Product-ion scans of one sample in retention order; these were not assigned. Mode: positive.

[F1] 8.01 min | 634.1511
223.064 (4)
225.062 (4)
226.054 (4)
227.066 (3)
269.998 (5)
287.007 (3)
299.059 (5)
300.047 (3)
303.062 (4)
356.066 (5)
357.069 (4)
358.069 (8)
359.063 (4)
371.094 (4)
372.098 (6)
373.103 (14)
374.094 (11)
375.090 (6)
448.120 (4)
450.107 (3)
559.409 (3)
634.150 (100)

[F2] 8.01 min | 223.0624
163.070 (69)
165.090 (100)
200.955 (41)
207.008 (55)
223.061 (67)

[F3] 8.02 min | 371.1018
109.103 (17)
123.116 (17)
161.136 (15)
225.037 (13)
247.230 (12)
251.965 (11)
252.953 (14)
267.004 (25)
267.094 (12)
269.972 (11)
281.101 (11)
283.032 (34)
285.015 (29)
286.012 (17)
287.016 (21)
303.017 (21)
355.070 (100)
356.066 (39)
357.093 (11)
369.130 (12)
369.358 (10)
369.426 (11)

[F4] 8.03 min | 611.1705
223.062 (44)
225.040 (30)
266.996 (36)
281.052 (24)
285.005 (100)
286.016 (38)
299.065 (25)
311.293 (41)
355.069 (90)
356.068 (41)
357.062 (41)
359.025 (27)
359.058 (27)
360.038 (28)
361.024 (23)
371.098 (58)
372.111 (39)
373.093 (63)
375.099 (27)
445.110 (30)
445.141 (22)
446.126 (36)

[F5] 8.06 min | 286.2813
89.063 (71)
103.073 (79)
109.098 (68)
131.104 (27)
146.124 (41)
155.069 (40)
177.165 (39)
191.163 (36)
215.201 (37)
232.081 (31)
241.851 (41)
244.118 (29)
245.175 (39)
251.172 (31)
257.246 (44)
267.264 (36)
286.278 (100)

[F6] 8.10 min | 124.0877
101.953 (1)
107.067 (2)
124.086 (100)

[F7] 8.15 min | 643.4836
123.124 (17)
125.091 (15)
140.048 (15)
172.104 (16)
189.111 (18)
227.125 (34)
281.155 (12)
313.274 (24)
369.231 (32)
370.242 (15)
387.240 (100)
455.375 (24)
481.379 (20)
483.365 (41)
483.416 (20)
484.385 (35)
549.451 (12)
599.427 (16)
601.417 (11)
625.469 (55)
626.447 (11)
626.484 (31)

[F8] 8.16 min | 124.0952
115.965 (100)

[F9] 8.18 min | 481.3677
95.048 (7)
157.097 (5)
167.108 (7)
183.094 (4)
193.121 (6)
199.134 (6)
217.091 (5)
229.102 (7)
270.073 (5)
297.218 (5)
312.254 (7)
313.212 (8)
329.245 (5)
411.316 (6)
423.330 (5)
463.349 (6)
464.353 (8)
464.385 (5)
465.382 (4)
466.335 (7)
479.361 (7)
481.361 (100)

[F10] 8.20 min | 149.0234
107.088 (11)
149.022 (100)

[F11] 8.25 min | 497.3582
80.948 (15)
110.078 (13)
123.108 (14)
135.126 (22)
167.987 (19)
195.099 (27)
212.037 (13)
250.099 (15)
263.158 (14)
282.277 (23)
284.264 (12)
297.221 (47)
338.262 (12)
338.902 (18)
339.220 (32)
355.263 (37)
357.243 (12)
481.431 (13)
495.217 (13)
495.314 (14)
495.361 (17)
497.359 (100)

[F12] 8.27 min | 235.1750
86.100 (14)
174.094 (11)
192.079 (7)
195.091 (4)
235.178 (100)

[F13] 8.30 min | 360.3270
141.167 (7)
267.263 (29)
268.289 (13)
285.131 (10)
360.325 (100)

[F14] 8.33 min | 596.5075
81.067 (15)
89.062 (10)
117.096 (13)
137.125 (10)
171.130 (10)
177.122 (16)
216.105 (12)
227.171 (11)
297.305 (12)
313.269 (13)
327.239 (12)
333.182 (12)
379.207 (10)
389.227 (9)
475.300 (9)
579.470 (42)
579.528 (11)
580.459 (12)
580.502 (17)
580.550 (15)
594.368 (12)
596.500 (100)

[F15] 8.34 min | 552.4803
89.063 (23)
109.099 (12)
117.966 (10)
125.095 (10)
137.133 (9)
167.166 (14)
183.107 (14)
197.219 (9)
221.143 (9)
241.186 (14)
253.278 (14)
263.273 (9)
284.185 (15)
327.187 (9)
385.372 (9)
403.192 (9)
439.286 (9)
535.460 (100)
536.469 (21)
550.407 (12)
550.616 (29)
552.476 (68)

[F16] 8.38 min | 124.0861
83.068 (1)
124.087 (100)

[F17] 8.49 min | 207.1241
130.027 (12)
165.111 (78)
166.070 (11)
166.093 (42)
167.089 (10)
207.121 (100)

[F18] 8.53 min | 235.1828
86.097 (14)
125.079 (5)
191.062 (4)
194.118 (7)
218.063 (5)
235.180 (100)

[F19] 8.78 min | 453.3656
95.087 (28)
109.101 (37)
145.100 (22)
175.145 (20)
179.179 (31)
191.179 (22)
205.079 (19)
207.142 (26)
217.188 (19)
221.113 (19)
225.881 (24)
236.108 (22)
241.194 (37)
243.218 (22)
259.170 (39)
263.207 (26)
315.221 (20)
349.230 (30)
393.358 (78)
394.356 (23)
435.376 (24)
453.372 (100)

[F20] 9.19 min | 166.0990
107.086 (3)
124.087 (18)
125.064 (3)
125.090 (4)
166.097 (100)

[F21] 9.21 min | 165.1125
124.087 (39)
165.112 (100)

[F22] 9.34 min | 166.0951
124.089 (9)
125.086 (7)
148.090 (10)
166.097 (100)

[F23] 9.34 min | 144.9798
103.069 (9)
103.957 (7)
104.043 (7)
121.966 (77)
131.960 (8)
135.980 (6)
144.982 (100)

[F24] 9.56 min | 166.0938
120.077 (2)
124.085 (25)
125.085 (3)
148.089 (6)
151.008 (4)
166.097 (100)

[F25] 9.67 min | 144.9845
102.057 (10)
103.953 (18)
104.049 (3)
121.967 (90)
129.028 (3)
131.962 (16)
141.054 (3)
144.982 (100)

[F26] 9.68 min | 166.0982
107.056 (3)
124.086 (22)
125.090 (2)
149.087 (2)
166.096 (100)

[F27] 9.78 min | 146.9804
87.021 (13)
104.044 (41)
122.965 (5)
123.963 (98)
130.025 (21)
146.980 (100)

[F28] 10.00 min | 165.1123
83.062 (10)
124.085 (61)
148.091 (18)
165.110 (100)

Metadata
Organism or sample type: Homo sapiens
MS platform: maXis
Preparation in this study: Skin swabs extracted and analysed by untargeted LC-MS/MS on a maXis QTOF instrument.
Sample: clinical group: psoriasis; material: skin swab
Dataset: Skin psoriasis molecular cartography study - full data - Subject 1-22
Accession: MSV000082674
